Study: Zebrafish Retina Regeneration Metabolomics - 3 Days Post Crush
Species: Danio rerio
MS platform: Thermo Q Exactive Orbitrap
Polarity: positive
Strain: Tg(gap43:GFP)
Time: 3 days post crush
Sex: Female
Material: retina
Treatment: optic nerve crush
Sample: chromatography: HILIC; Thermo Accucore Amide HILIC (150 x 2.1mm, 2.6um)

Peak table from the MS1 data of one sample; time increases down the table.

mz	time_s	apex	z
257.113	435	2.0e5	-
274.990	435	1.8e5	-
370.839	435	1.4e5	-
235.092	436	3.0e5	-
187.071	436	2.6e5	-
88.076	437	4.9e5	-
191.066	437	2.1e5	-
143.959	437	1.4e5	-
400.050	438	8.5e5	-
71.073	438	6.3e5	-
606.157	438	2.3e5	-
259.107	439	2.7e6	-
537.194	439	9.6e5	-
296.065	439	5.9e5	-
166.062	439	2.3e5	-
628.138	439	1.9e5	-
284.106	439	1.7e5	-
221.018	439	1.7e5	-
243.026	440	2.5e6	-
336.087	440	6.2e5	-
260.052	440	4.5e5	-
241.048	440	2.0e5	-
258.066	441	6.4e5	-
258.220	441	2.5e5	-
122.097	443	3.2e6	-
183.124	443	2.1e6	1
255.176	443	1.2e6	-
248.113	443	9.6e5	1
505.176	443	7.8e5	1
329.057	443	6.2e5	-
166.097	443	2.4e5	-
270.110	443	2.0e5	-
411.144	443	1.9e5	-
217.155	443	1.4e5	-
193.082	445	9.8e5	-
212.103	445	5.3e5	-
603.153	445	3.5e5	-
275.135	445	3.3e5	-
262.103	445	3.2e5	-
263.087	445	2.4e5	-
284.053	445	1.9e5	-
245.077	445	1.5e5	-
234.108	446	7.3e5	-
277.103	446	4.6e5	-
146.980	446	4.6e5	-
337.127	446	4.1e5	-
647.117	446	2.6e5	-
221.077	446	2.5e5	-
533.304	446	2.3e5	-
398.129	446	2.1e5	-
263.135	446	2.0e5	-
103.956	446	1.8e5	-
401.123	446	1.7e5	-
252.108	447	4.2e5	-
251.124	447	3.0e5	-
235.092	447	2.4e5	-
126.103	447	1.7e5	-
306.195	447	1.5e5	-
848.227	447	1.4e5	-
304.150	448	1.5e6	1
243.091	448	1.4e6	1
249.108	448	1.4e6	1
276.119	448	1.1e6	1
198.124	448	8.4e5	1
202.064	448	6.4e5	-
166.053	448	4.8e5	-
652.229	448	4.5e5	1
246.181	448	3.9e5	-
255.145	448	3.3e5	-
304.066	448	3.3e5	-
102.055	448	3.3e5	-
120.066	448	3.0e5	-
308.091	448	2.6e5	-
223.075	448	2.4e5	-
217.082	448	2.3e5	-
261.037	448	2.1e5	-
69.034	448	2.0e5	-
162.076	448	2.0e5	-
290.134	448	1.8e5	-
303.118	448	1.7e5	-
122.081	448	1.6e5	-
206.048	448	1.6e5	-
204.147	448	1.5e5	-
283.140	448	1.4e5	-
159.076	448	1.4e5	-
145.049	449	3.1e6	1
550.234	449	2.3e6	1
487.165	449	2.2e6	1
109.029	449	1.4e6	1
163.060	449	1.1e6	-
274.187	449	8.1e5	-
274.092	449	7.5e5	1
292.102	449	7.4e5	-
259.086	449	6.5e5	1
176.103	449	5.9e5	-
342.139	449	5.6e5	-
253.085	449	5.4e5	-
543.132	449	3.7e5	-
204.087	449	3.4e5	-
84.045	449	2.9e5	-
294.111	449	2.8e5	-
289.091	449	2.6e5	-
99.044	449	2.5e5	-
168.065	449	2.5e5	-
180.087	449	2.4e5	-
504.192	449	2.1e5	-
134.081	449	2.0e5	-
81.034	449	1.9e5	-
133.061	449	1.8e5	-
136.062	449	1.8e5	-
373.171	449	1.4e5	-
320.110	450	7.8e5	-
406.145	450	7.7e5	1
113.000	450	6.8e5	-
638.213	450	6.6e5	1
259.129	450	3.5e5	-
274.212	450	2.6e5	-
282.118	450	1.9e5	-
310.113	451	1.7e6	1
205.082	451	1.6e6	1
188.176	451	1.0e6	1
297.034	451	5.9e5	-
868.234	451	4.7e5	-
261.119	451	3.9e5	-
408.090	451	3.4e5	-
256.094	451	1.9e5	-
152.057	452	1.2e6	1
159.149	453	2.5e6	1
306.129	453	6.1e5	-
727.123	453	2.9e5	-
220.093	453	1.7e5	-
295.096	453	1.4e5	-
302.134	454	6.0e5	-
203.139	454	5.1e5	-
255.101	454	5.0e5	-
355.171	454	2.8e5	-
749.105	454	1.8e5	-
211.177	454	1.7e5	-
231.097	454	1.6e5	-
268.102	454	1.4e5	-
322.077	455	2.3e6	-
386.047	455	1.8e6	1
367.134	455	9.7e5	1
88.040	455	7.4e5	-
506.006	455	3.1e5	-
277.083	455	1.5e5	-
173.128	455	1.5e5	-
344.058	456	1.7e6	1
332.095	456	1.3e6	1
142.948	456	1.3e6	-
116.034	456	8.1e5	-
262.103	456	2.8e5	-
370.839	456	2.2e5	-
408.029	456	2.0e5	-
291.907	456	2.0e5	-
164.930	456	1.9e5	-
360.032	456	1.6e5	-
193.930	456	1.4e5	-
153.113	457	1.5e6	1
262.907	457	4.7e5	-
74.024	457	2.4e5	-
129.139	458	1.8e6	1
205.155	458	1.4e6	1
382.865	458	1.5e5	-
72.081	459	2.2e6	1
89.108	459	1.8e6	-
286.095	459	3.4e5	-
334.106	459	1.4e5	-
298.122	460	6.8e5	1
316.132	460	6.5e5	-
260.053	460	5.6e5	-
242.115	460	2.7e5	-
282.035	460	2.7e5	-
344.110	460	2.1e5	-
228.171	460	1.8e5	-
283.019	461	1.1e6	1
276.119	461	4.1e5	-
189.135	461	4.0e5	-
305.001	461	3.6e5	-
121.966	461	1.8e5	-
129.102	462	1.0e6	1
74.079	462	8.4e5	-
175.115	462	3.7e5	-
268.202	462	1.4e5	-
186.160	462	1.4e5	-
98.985	463	7.7e5	-
276.192	463	6.3e5	-
544.197	463	1.9e5	-
333.035	463	1.6e5	-
481.229	463	1.4e5	-
203.121	464	2.0e6	-
121.088	464	1.5e6	-
74.079	464	1.0e6	-
176.116	464	9.0e5	1
261.037	464	8.5e5	-
383.252	464	5.4e5	-
364.205	464	3.6e5	-
130.098	464	3.3e5	-
355.250	464	3.2e5	-
158.092	464	3.1e5	-
